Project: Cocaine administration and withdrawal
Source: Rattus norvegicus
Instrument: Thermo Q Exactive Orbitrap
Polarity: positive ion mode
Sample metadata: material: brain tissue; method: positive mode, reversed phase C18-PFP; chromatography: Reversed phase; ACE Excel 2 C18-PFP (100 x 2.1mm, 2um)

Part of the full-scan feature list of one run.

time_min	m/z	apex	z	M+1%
2.69	751.6	1.1e5	-	-
2.69	212.2	6.0e4	-	-
2.69	391.3	5.1e4	-	-
2.69	357.1	5.0e4	-	-
2.69	460.9	4.6e4	-	-
2.69	177.1	4.6e4	-	-
2.69	565.3	4.5e4	-	-
2.69	449.7	4.5e4	-	-
2.69	856.0	4.4e4	-	-
2.69	644.5	3.2e4	-	-
2.70	564.4	6.6e4	-	-
2.70	529.1	6.3e4	-	-
2.70	929.8	5.7e4	-	-
2.70	539.5	5.5e4	-	-
2.70	853.2	3.8e4	-	-
2.70	113.2	3.7e4	-	-
2.70	624.7	3.6e4	-	-
2.70	367.0	3.5e4	-	-
2.70	429.5	3.5e4	-	-
2.70	350.2	3.4e4	-	-
2.70	587.9	8.8e4	1	48
2.70	243.1	8.6e4	-	-
2.70	289.1	5.3e4	-	-
2.70	801.6	3.9e4	-	-
2.70	313.0	3.9e4	-	-
2.70	722.2	3.6e4	-	-
2.70	975.8	3.5e4	-	-
2.70	330.1	3.3e4	-	-
2.70	823.0	3.1e4	-	-
2.71	343.9	1.3e5	-	-
2.71	367.8	1.2e5	-	-
2.71	994.4	1.1e5	-	-
2.71	330.9	9.3e4	-	-
2.71	347.9	8.8e4	-	-
2.71	156.2	7.2e4	-	-
2.71	853.7	6.8e4	-	-
2.71	345.0	6.4e4	-	-
2.71	898.8	5.1e4	-	-
2.71	722.6	4.4e4	-	-
2.71	384.1	4.4e4	-	-
2.71	849.5	4.4e4	-	-
2.71	764.5	4.2e4	-	-
2.71	333.2	4.1e4	-	-
2.71	851.6	4.1e4	-	-
2.71	856.5	4.1e4	1	63
2.71	352.0	3.6e4	-	-
2.72	874.6	1.5e5	-	-
2.72	343.4	1.2e5	-	-
2.72	597.9	6.4e4	1	36
2.72	370.1	5.6e4	-	-
2.72	222.1	5.6e4	-	-
2.72	345.9	5.0e4	-	-
2.72	349.2	4.8e4	-	-
2.72	352.9	4.7e4	-	-
2.72	259.3	4.1e4	-	-
2.72	796.0	3.2e4	-	-
2.72	858.5	3.1e4	-	-
2.72	932.4	1.0e5	-	-
2.72	350.9	9.0e4	-	-
2.72	954.6	6.6e4	-	-
2.72	896.2	4.1e4	-	-
2.72	921.6	3.7e4	-	-
2.72	965.2	3.4e4	-	-
2.72	319.2	3.3e4	-	-
2.73	674.1	1.1e5	1	12
2.73	931.5	9.8e4	-	-
2.73	704.9	7.3e4	-	-
2.73	939.5	6.1e4	-	-
2.73	288.2	6.0e4	-	-
2.73	682.5	4.3e4	-	-
2.73	466.4	4.3e4	-	-
2.73	718.9	3.7e4	-	-
2.73	918.0	3.4e4	-	-
2.73	260.0	3.0e4	-	-
2.74	647.7	5.7e4	-	-
2.74	152.2	4.2e4	-	-
2.74	877.0	4.2e4	1	49
2.74	596.1	3.3e4	-	-
2.74	724.0	1.3e5	-	-
2.74	865.6	8.4e4	-	-
2.74	662.6	8.1e4	-	-
2.74	648.4	7.0e4	-	-
2.74	836.6	6.8e4	-	-
2.74	863.6	4.5e4	1	62
2.74	209.8	4.2e4	-	-
2.74	527.6	3.5e4	-	-
2.74	736.2	3.4e4	-	-
2.74	690.3	3.2e4	-	-
2.74	936.8	3.2e4	-	-
2.75	692.8	9.2e4	1	68
2.75	837.4	8.9e4	-	-
2.75	892.6	8.4e4	1	33
2.75	658.2	7.8e4	-	-
2.75	947.7	6.9e4	-	-
2.75	882.9	6.6e4	-	-
2.75	577.7	6.5e4	-	-
2.75	908.2	6.0e4	-	-
2.75	504.9	5.9e4	1	48
2.75	724.7	3.5e4	1	64
2.75	702.5	3.4e4	-	-
2.75	688.2	3.4e4	1	70
2.75	644.7	3.1e4	-	-
2.75	928.7	3.0e4	-	-
2.75	438.0	1.3e5	1	18
2.75	837.0	9.5e4	-	-
2.75	526.9	7.9e4	1	40
2.75	407.3	5.4e4	-	-
2.75	558.0	5.1e4	-	-
2.75	538.0	4.7e4	-	-
2.75	892.3	4.2e4	-	-
2.75	658.7	4.1e4	-	-
2.75	674.7	3.8e4	-	-
2.75	716.6	3.5e4	-	-
2.75	697.4	3.4e4	-	-
2.75	769.6	3.2e4	-	-
2.76	815.2	1.1e5	-	-
2.76	739.6	9.3e4	-	-
2.76	717.4	7.8e4	1	30
2.76	662.2	7.4e4	-	-
2.76	518.6	7.2e4	1	50
2.76	496.3	5.7e4	-	-
2.76	707.9	5.7e4	1	47
2.76	530.4	5.4e4	-	-
2.76	577.1	5.3e4	-	-
2.76	687.6	5.3e4	-	-
2.76	556.1	4.5e4	-	-
2.76	947.4	4.2e4	-	-
2.76	683.8	4.2e4	-	-
2.76	819.0	3.9e4	-	-
2.76	902.2	3.9e4	-	-
2.76	861.5	3.7e4	-	-
2.77	841.0	9.9e4	1	82
2.77	618.3	8.6e4	-	-
2.77	824.1	7.9e4	1	47
2.77	660.0	6.1e4	-	-
2.77	731.1	4.8e4	-	-
2.77	498.9	3.8e4	-	-
2.77	544.7	3.1e4	-	-
2.77	660.5	1.1e5	-	-
2.77	531.4	8.3e4	-	-
2.77	764.8	4.2e4	-	-
2.77	323.1	3.9e4	-	-
2.77	396.9	3.8e4	-	-
2.77	711.2	3.4e4	-	-
2.77	622.2	3.0e4	-	-
2.78	238.1	1.3e5	1	23
2.78	248.2	8.2e4	-	-
2.78	301.3	5.9e4	-	-
2.78	240.2	5.4e4	-	-
2.78	756.6	3.6e4	-	-
2.78	300.1	3.2e4	-	-
2.79	178.1	1.3e5	-	-
2.79	149.1	9.3e4	-	-
2.79	161.1	7.9e4	-	-
2.79	742.8	5.8e4	-	-
2.79	127.2	4.6e4	-	-
2.79	719.9	4.3e4	-	-
2.79	179.3	3.6e4	-	-
2.79	536.2	6.2e4	-	-
2.79	928.1	5.0e4	-	-
2.79	321.3	4.5e4	-	-
2.79	848.8	4.1e4	-	-
2.79	632.7	3.4e4	-	-
2.79	745.9	3.0e4	-	-
2.80	655.6	1.3e5	-	-
2.80	816.9	1.2e5	-	-
2.80	493.6	1.1e5	1	31
2.80	451.2	1.1e5	1	20
2.80	619.6	8.6e4	1	37
2.80	803.4	6.4e4	-	-
2.80	371.2	5.3e4	1	38
2.80	714.4	4.5e4	-	-
2.80	665.0	4.4e4	-	-
2.80	993.8	4.3e4	-	-
2.80	459.1	3.1e4	-	-
2.80	925.7	3.0e4	-	-
2.81	751.0	1.5e5	-	-
2.81	655.0	9.5e4	-	-
2.81	492.2	6.6e4	-	-
2.81	767.9	6.0e4	1	59
2.81	872.6	4.7e4	-	-
2.81	630.2	4.5e4	-	-
2.81	653.0	4.3e4	-	-
2.81	729.3	3.9e4	-	-
2.81	402.2	3.9e4	-	-
2.81	554.4	3.7e4	-	-
2.81	801.0	3.6e4	-	-
2.81	601.1	3.3e4	-	-
2.81	522.1	1.1e5	1	24
2.81	882.3	1.0e5	1	36
2.81	734.1	8.2e4	-	-
2.81	207.0	7.5e4	-	-
2.81	454.3	6.1e4	-	-
2.81	665.5	6.0e4	-	-
2.81	614.8	5.7e4	-	-
2.81	974.6	5.0e4	1	46
2.81	257.2	4.7e4	-	-
2.81	643.0	4.2e4	-	-
2.81	591.1	3.5e4	-	-
2.81	429.2	3.4e4	-	-
